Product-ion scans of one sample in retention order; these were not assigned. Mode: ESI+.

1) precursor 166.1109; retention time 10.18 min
Major, 33-100%: [124.0863]
Moderate, 8-33%: [125.0803]
Minor, 0-8%: [83.0599 / 84.0456 / 107.0623 / 148.0856 / 149.0781]

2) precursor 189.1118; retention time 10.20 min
Major, 33-100%: [104.0075 / 189.1109]
Moderate, 8-33%: [125.0662 / 147.9332 / 160.0915 / 172.0812 / 174.0971]
Minor, 0-8%: [87.9780 / 88.9807 / 105.0005]

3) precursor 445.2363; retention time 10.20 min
Major, 33-100%: [445.2355]
Moderate, 8-33%: [226.9500 / 389.1673 / 443.3336]
Minor, 0-8%: [179.0684 / 205.1090 / 315.0995 / 399.2355 / 442.3319 / 443.2452]

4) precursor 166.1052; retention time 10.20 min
Major, 33-100%: [124.0866]
Moderate, 8-33%: [125.0841]
Minor, 0-8%: [83.0604 / 84.0437 / 123.8470 / 139.1287 / 148.0847]

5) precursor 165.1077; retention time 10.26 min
Major, 33-100%: [124.0859]
Moderate, 8-33%: [125.0838 / 148.0865 / 149.0796]
Minor, 0-8%: [81.0408 / 84.0612 / 107.0563 / 123.0427 / 123.0881 / 136.0822]

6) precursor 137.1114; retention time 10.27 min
Major, 33-100%: [93.0565 / 97.0751 / 109.0750 / 123.0627 / 135.0488]

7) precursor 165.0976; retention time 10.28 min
Major, 33-100%: [124.0865]
Moderate, 8-33%: [84.0447 / 125.0794 / 147.0909 / 148.0869]
Minor, 0-8%: [83.0602 / 107.0616 / 122.0684 / 123.0939 / 149.0863]

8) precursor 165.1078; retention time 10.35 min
Major, 33-100%: [124.0869]
Moderate, 8-33%: [125.0833 / 148.0834]
Minor, 0-8%: [83.0616 / 84.0467 / 85.0426 / 107.0589 / 108.0048 / 137.1037 / 149.0772]

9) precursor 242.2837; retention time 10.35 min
Major, 33-100%: [86.9950 / 106.9512 / 172.9842 / 183.9866 / 184.0942 / 195.9692]
Moderate, 8-33%: [85.0964 / 113.1271 / 152.9635 / 202.0864]

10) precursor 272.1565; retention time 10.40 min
Major, 33-100%: [135.0016 / 148.0872 / 230.1388]
Moderate, 8-33%: [116.0462 / 174.0677 / 203.0621 / 214.0989 / 230.2007 / 231.1256 / 255.1410]

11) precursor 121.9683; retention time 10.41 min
Major, 33-100%: [121.9652]
Minor, 0-8%: [80.9356 / 82.9344 / 107.0597]

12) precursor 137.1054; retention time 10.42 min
Major, 33-100%: [137.1072]
Moderate, 8-33%: [80.0523 / 97.0696 / 107.0761 / 109.0232 / 109.0787 / 118.0438 / 119.0609]

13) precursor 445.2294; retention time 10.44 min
Major, 33-100%: [445.2335]
Moderate, 8-33%: [195.9701 / 263.9524 / 399.2290 / 443.3003 / 443.3309]
Minor, 0-8%: [179.0700 / 213.9839 / 311.1234 / 331.9434]

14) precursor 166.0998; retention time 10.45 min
Major, 33-100%: [124.0871 / 166.0979]
Moderate, 8-33%: [125.0788]
Minor, 0-8%: [83.0598 / 147.0608 / 148.0857]

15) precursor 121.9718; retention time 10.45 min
Major, 33-100%: [83.0615 / 95.0626 / 103.9555 / 107.9552 / 120.0835]

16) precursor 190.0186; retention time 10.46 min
Major, 33-100%: [87.9763 / 104.0100]
Moderate, 8-33%: [105.0039 / 122.0192 / 149.0848 / 157.0641 / 173.0828 / 190.0204]
Minor, 0-8%: [120.9895 / 165.9616]

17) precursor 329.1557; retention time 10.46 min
Major, 33-100%: [329.1556]
Moderate, 8-33%: [87.9772 / 90.9776 / 158.9618 / 207.1216 / 283.1492 / 286.9508]
Minor, 0-8%: [95.0894 / 231.1849 / 327.1373]

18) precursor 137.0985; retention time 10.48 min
Major, 33-100%: [95.0608 / 109.0721 / 119.0573 / 123.0836 / 134.9146]

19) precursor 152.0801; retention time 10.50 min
Major, 33-100%: [92.0594 / 109.0770 / 110.0720 / 111.0990 / 124.0807 / 134.0702]

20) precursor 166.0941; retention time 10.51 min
Major, 33-100%: [124.0849 / 166.0977]
Moderate, 8-33%: [125.0817 / 148.0865]
Minor, 0-8%: [84.0816 / 85.0475 / 107.0428 / 107.0868 / 123.0826 / 133.0772]

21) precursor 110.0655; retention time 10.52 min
Major, 33-100%: [97.0107 / 99.5137]

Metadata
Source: Homo sapiens
Instrument: impact
Run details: material: feces; clinical group: healthy; extract: ethanol-water (9:1); time: day 24; method: C18 reverse phase, ESI positive, Maxis Impact HD
Data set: Malawi Legume Study
Accession: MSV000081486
